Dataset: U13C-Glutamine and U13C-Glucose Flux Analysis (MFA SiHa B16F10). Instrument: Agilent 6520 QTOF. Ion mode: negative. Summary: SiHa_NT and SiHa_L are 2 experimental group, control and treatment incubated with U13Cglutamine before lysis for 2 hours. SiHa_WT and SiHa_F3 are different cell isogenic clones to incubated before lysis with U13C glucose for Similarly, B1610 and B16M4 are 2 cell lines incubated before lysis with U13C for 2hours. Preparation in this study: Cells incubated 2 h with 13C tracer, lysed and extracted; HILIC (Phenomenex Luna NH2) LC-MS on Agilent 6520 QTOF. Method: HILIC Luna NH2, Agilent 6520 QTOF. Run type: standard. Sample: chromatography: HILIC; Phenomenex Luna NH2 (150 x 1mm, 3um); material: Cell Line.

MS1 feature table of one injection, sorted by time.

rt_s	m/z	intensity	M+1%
1322	428.837	1.2e3	-
1322	434.292	9.6e2	-
1322	701.805	9.5e2	-
1322	288.956	8.3e2	-
1323	459.829	1.2e3	-
1323	716.759	1.1e3	-
1323	477.290	7.9e2	-
1324	248.972	1.2e3	-
1324	265.004	1.1e3	-
1324	372.964	1.0e3	-
1324	664.781	8.6e2	-
1325	94.981	8.2e2	-
1326	601.947	1.4e3	-
1326	195.033	1.4e3	-
1326	404.232	1.1e3	-
1326	304.168	1.0e3	-
1326	159.892	1.0e3	-
1326	198.997	9.4e2	-
1326	177.895	8.6e2	-
1326	254.955	8.4e2	-
1327	521.846	9.5e2	-
1328	275.882	1.4e3	-
1328	229.011	1.2e3	-
1329	598.819	9.9e2	-
1329	275.015	9.2e2	-
1329	271.094	8.8e2	-
1330	311.456	1.9e3	-
1330	339.899	1.5e3	-
1330	226.940	8.1e2	-
1331	362.052	1.1e3	-
1331	702.799	1.1e3	-
1331	674.801	1.0e3	-
1331	438.960	7.9e2	-
1331	196.994	7.6e2	-
1332	192.069	1.1e3	-
1332	381.906	9.6e2	-
1333	734.765	1.2e3	-
1333	562.839	8.9e2	-
1333	235.109	7.8e2	-
1334	276.882	1.1e3	-
1334	839.740	8.9e2	-
1335	265.001	1.1e3	-
1335	475.038	8.0e2	-
1337	561.817	1.1e3	-
1337	254.954	9.7e2	-
1338	312.986	1.0e3	-
1338	320.886	8.2e2	-
1338	435.280	7.8e2	-
1339	134.971	1.4e3	-
1339	459.833	1.1e3	-
1339	294.987	9.2e2	-
1339	285.093	8.1e2	-
1340	595.801	1.7e3	-
1340	177.039	1.0e3	-
1341	637.786	1.7e3	-
1341	356.992	1.4e3	-
1341	422.862	9.1e2	-
1341	778.769	7.7e2	-
1341	210.927	7.7e2	-
1342	254.904	1.5e3	-
1342	432.264	1.3e3	-
1342	716.762	1.2e3	-
1342	812.749	9.7e2	-
1343	492.804	1.0e3	56
1343	444.940	9.8e2	-
1344	306.076	1.2e3	-
1344	562.830	8.6e2	-
1344	659.794	8.2e2	-
1345	478.838	1.4e3	-
1345	372.966	1.0e3	-
1346	285.046	1.2e3	-
1346	742.757	1.0e3	-
1346	229.009	8.1e2	-
1346	226.940	7.9e2	-
1346	384.968	7.7e2	-
1346	538.944	7.6e2	-
1347	191.018	1.7e3	-
1347	233.044	1.4e3	-
1347	733.775	8.1e2	-
1348	318.512	1.9e3	-
1348	543.848	9.7e2	-
1349	259.019	1.2e3	-
1349	648.814	8.1e2	-
1350	176.928	2.0e3	-
1350	191.021	1.8e3	-
1350	324.945	1.2e3	-
1351	366.937	1.1e3	-
1352	691.975	1.6e3	-
1352	150.934	1.3e3	-
1352	1176.237	1.3e3	-
1352	1030.011	1.1e3	-
1352	1000.923	9.1e2	-
1352	229.012	8.9e2	-
1352	1033.987	8.5e2	-
1352	193.052	8.1e2	-
1353	505.986	8.2e2	-
1353	351.860	7.9e2	-
1353	295.889	7.8e2	-
1354	195.030	1.2e3	-
1354	264.950	1.0e3	-
1354	264.997	9.3e2	-
1354	288.952	8.0e2	-
1355	551.818	1.4e3	-
1355	192.069	1.2e3	-
1355	319.887	1.1e3	-
1355	314.890	9.6e2	-
1355	733.767	7.9e2	-
1356	253.021	1.4e3	-
1356	265.001	1.0e3	-
1356	285.097	9.3e2	-
1356	141.016	9.1e2	-
1357	372.963	7.9e2	-
1357	432.929	7.9e2	-
1357	362.048	7.8e2	-
1358	199.000	2.0e3	-
1358	595.795	1.5e3	-
1358	597.816	1.2e3	-
1358	276.928	9.2e2	-
1358	146.027	8.8e2	-
1358	382.902	8.2e2	-
1359	597.821	1.3e3	-
1359	765.103	1.0e3	-
1359	614.784	9.5e2	-
1359	304.171	9.0e2	-
1360	275.879	1.2e3	-
1360	461.290	7.8e2	-
1361	138.936	1.5e3	-
1361	765.095	1.0e3	40
1361	330.909	8.4e2	-
1362	444.935	8.2e2	-
1362	603.821	7.6e2	-
1363	595.803	1.5e3	-
1363	176.974	1.0e3	-
1363	778.778	9.0e2	-
1363	473.291	8.3e2	-
1364	260.920	2.0e3	-
1364	198.951	9.1e2	-
1364	193.055	8.7e2	-
1365	177.042	1.0e3	-
1365	428.841	7.9e2	-
1367	516.830	1.1e3	-
1367	252.924	8.7e2	-
1367	235.922	8.0e2	-
1367	390.966	7.9e2	-
1368	379.908	1.6e3	-
1368	516.820	1.2e3	-
1368	372.968	1.1e3	-
1368	276.926	8.9e2	-
1368	376.853	8.8e2	-
1368	318.151	8.2e2	-
1369	286.912	1.2e3	-
1369	543.844	9.0e2	-
1369	484.888	8.4e2	-
1370	338.978	1.5e3	-
1370	478.836	1.2e3	-
1370	442.013	7.7e2	-
1371	254.956	1.4e3	-
1371	177.038	1.3e3	-
1372	492.801	1.1e3	-
1373	208.070	1.1e3	-
1373	235.110	8.3e2	-
1374	314.879	1.4e3	-
1374	416.270	1.2e3	-
1374	198.955	1.1e3	-
1374	434.293	8.6e2	-
1374	454.834	8.4e2	-
1375	595.810	1.6e3	-
1375	366.934	1.0e3	-
1375	839.745	9.4e2	-
1376	812.752	8.5e2	-
1377	432.262	1.2e3	-
1377	736.769	1.2e3	-
1377	254.952	1.1e3	-
1377	376.858	9.5e2	-
1378	431.835	1.4e3	-
1378	264.007	1.4e3	-
1378	701.798	1.2e3	-
1378	259.019	1.2e3	-
1378	576.825	1.0e3	-
1378	804.770	1.0e3	-
1378	659.791	8.8e2	-
1378	332.887	7.6e2	-
1379	275.016	7.7e2	-
1380	193.053	8.1e2	-
1381	880.022	1.9e3	-
1381	338.982	1.5e3	-
1381	381.906	1.1e3	-
1381	428.838	1.0e3	-
1381	295.889	8.9e2	-
1381	210.922	8.6e2	-
1382	168.966	1.0e3	-
1382	812.743	9.3e2	-
1382	804.765	8.5e2	-
1382	362.896	8.0e2	-
1382	997.015	7.8e2	-
1383	356.994	1.3e3	-
1383	320.888	9.3e2	-
1383	216.915	8.3e2	-
1383	229.009	8.2e2	-
1384	742.757	1.1e3	66
1384	259.016	1.1e3	-
1384	177.039	1.1e3	-
1384	276.929	9.6e2	-
1385	561.815	1.2e3	-
1385	698.762	1.0e3	-
1386	324.949	1.1e3	-
1386	562.827	9.3e2	-
1386	361.189	7.8e2	-
1387	350.863	1.9e3	-
1387	840.744	9.2e2	45
1387	503.834	8.0e2	-
1388	285.046	1.4e3	-
1388	319.887	1.1e3	-
1388	356.987	9.6e2	-
1389	275.881	1.4e3	-
1389	674.795	1.2e3	-
1390	285.096	8.8e2	-
1390	152.931	8.1e2	-
1390	698.774	8.1e2	-
1391	444.947	1.0e3	-
1391	582.813	9.3e2	-
1391	543.851	7.9e2	-
1392	254.955	1.1e3	-
1392	804.775	1.0e3	-
1392	475.036	8.1e2	-
1393	285.049	1.2e3	-
1393	320.885	8.3e2	-
1394	683.790	1.9e3	-
1394	276.879	1.1e3	-
1394	319.891	9.8e2	-
1394	716.766	9.2e2	-
1394	543.843	8.4e2	-
1395	598.821	1.2e3	-
1395	312.984	1.1e3	-
1395	863.741	9.5e2	-
1395	141.017	8.4e2	-
1395	240.957	8.2e2	-
1395	603.819	7.8e2	-
1396	597.820	1.3e3	-
1396	362.904	9.8e2	-
1396	193.057	8.6e2	-
1396	229.012	7.9e2	-
1397	544.846	1.6e3	-
1397	265.003	1.0e3	-
1398	176.927	2.0e3	-
1398	997.015	9.6e2	-
1398	226.942	9.3e2	-
1398	314.880	9.1e2	-
1398	603.808	8.2e2	-
1399	275.105	1.5e3	-
1399	318.512	1.4e3	-
1399	184.984	1.2e3	-
1399	593.780	1.0e3	-
1399	195.031	1.0e3	-
1399	702.798	9.3e2	-
1399	428.838	9.2e2	-
1399	306.079	9.0e2	-
1399	285.099	8.5e2	-
1400	699.795	1.5e3	-
1400	263.098	7.9e2	-
1400	175.959	7.8e2	-
1401	581.808	1.4e3	-
1401	459.830	1.2e3	-
1401	744.089	8.7e2	-
1402	559.809	1.2e3	-
1402	624.814	9.4e2	-
1403	786.759	1.2e3	-
1404	701.798	1.5e3	-
1405	356.991	1.6e3	-
1406	134.972	1.1e3	-
1406	276.975	1.1e3	-
1406	475.034	9.1e2	-
1406	648.815	8.3e2	-
1407	184.985	1.3e3	-
1407	422.863	1.1e3	-
1407	332.883	8.9e2	-
1407	447.273	8.8e2	-
1407	803.772	7.6e2	-
1408	275.107	1.5e3	-
1409	502.837	2.1e3	-
1409	195.910	1.9e3	-
1409	431.834	1.5e3	-
1409	192.070	1.0e3	-
1409	576.822	8.8e2	-
1410	478.839	1.6e3	-
1410	864.739	1.3e3	-
1410	492.796	1.1e3	-
1410	624.820	1.1e3	60
1410	603.816	8.7e2	-
1410	382.902	7.7e2	-
1412	350.908	1.1e3	-
1412	259.018	1.1e3	-
1412	417.875	8.2e2	-
1413	317.892	1.4e3	-
1413	641.782	7.8e2	-
1414	294.991	1.0e3	-
1414	177.040	9.7e2	-
1415	761.767	1.7e3	-
1415	306.075	9.1e2	-
1416	138.981	1.0e3	-
1416	417.870	9.5e2	-
1417	759.769	1.9e3	-
1417	432.927	1.3e3	-
1417	614.788	8.7e2	-
1418	146.027	1.0e3	-
1418	522.852	8.9e2	-
1418	141.017	8.0e2	-
1419	604.812	1.4e3	-
1419	263.104	7.9e2	-
1420	684.788	1.3e3	52
1420	434.970	1.3e3	36
1420	235.923	8.3e2	-
1421	285.094	1.1e3	-
1421	402.924	8.7e2	-
1421	484.880	8.3e2	-
1423	699.792	1.4e3	-
1423	362.901	1.0e3	-
1423	196.994	9.0e2	-
1423	603.824	7.6e2	-
1424	699.796	1.5e3	-
1424	603.816	8.7e2	-
1425	208.072	1.0e3	-
1426	716.760	1.5e3	56
1426	253.022	1.5e3	-
1426	551.817	1.4e3	-
1426	543.849	9.4e2	-
1426	503.836	8.7e2	-
1426	175.956	8.6e2	-
1426	733.763	8.5e2	-
1427	621.825	2.0e3	-
1427	595.803	1.7e3	-
1427	275.881	1.6e3	-
1427	319.888	1.2e3	-
1427	376.861	1.0e3	-
1427	270.887	8.7e2	-
1428	150.935	1.5e3	-
1428	708.777	8.6e2	-
1428	787.764	7.9e2	-
1429	838.744	1.5e3	-
1429	400.863	1.3e3	-
1429	285.048	1.3e3	-
1429	593.774	1.1e3	-
1429	312.981	1.0e3	-
1430	640.782	1.9e3	-
1430	350.909	1.2e3	-
1430	362.048	8.0e2	-
1431	176.928	2.0e3	-
1431	340.908	9.7e2	-
1431	454.838	7.6e2	-
1432	762.765	1.4e3	51
1433	725.793	8.3e2	-
1434	320.886	1.3e3	-
1434	195.033	1.3e3	-
1434	538.943	7.8e2	-
1435	319.886	1.1e3	-
1436	276.976	1.0e3	-
1436	157.122	9.7e2	-
1436	614.779	8.2e2	-
1437	623.823	1.5e3	-
1437	698.765	9.5e2	-
1438	306.077	9.5e2	-
1438	603.810	8.7e2	-
1438	210.919	8.0e2	-
1439	276.880	1.5e3	-
1439	459.829	1.1e3	-
1439	270.884	9.6e2	-
1439	648.811	9.1e2	-
1440	233.044	1.3e3	-
1440	691.976	8.9e2	-
1440	334.145	8.9e2	-
1440	196.993	8.4e2	-
1441	416.265	8.2e2	-
1441	374.857	7.7e2	-
1442	658.791	1.8e3	-
1443	264.005	1.1e3	-
1443	438.884	8.6e2	-
1444	741.760	8.0e2	-
1444	146.032	7.8e2	-
1445	700.797	2.0e3	-
1445	449.290	1.5e3	-
1446	561.816	1.3e3	-
1446	804.768	1.1e3	-
1446	362.904	1.1e3	-
1447	116.929	1.9e3	-
1447	176.929	1.7e3	-
1447	177.043	1.1e3	-
1448	613.786	1.3e3	-
1448	265.005	9.7e2	-
1449	192.067	9.0e2	-
1449	438.887	7.6e2	-
1451	431.835	1.6e3	-
1451	318.509	1.3e3	-
1452	253.021	1.7e3	-
1452	433.290	1.4e3	-
1452	177.039	1.2e3	-
1452	270.883	9.5e2	-
1452	374.849	8.7e2	-
1452	664.781	8.3e2	-
1453	264.008	1.3e3	-
1453	521.847	1.2e3	55
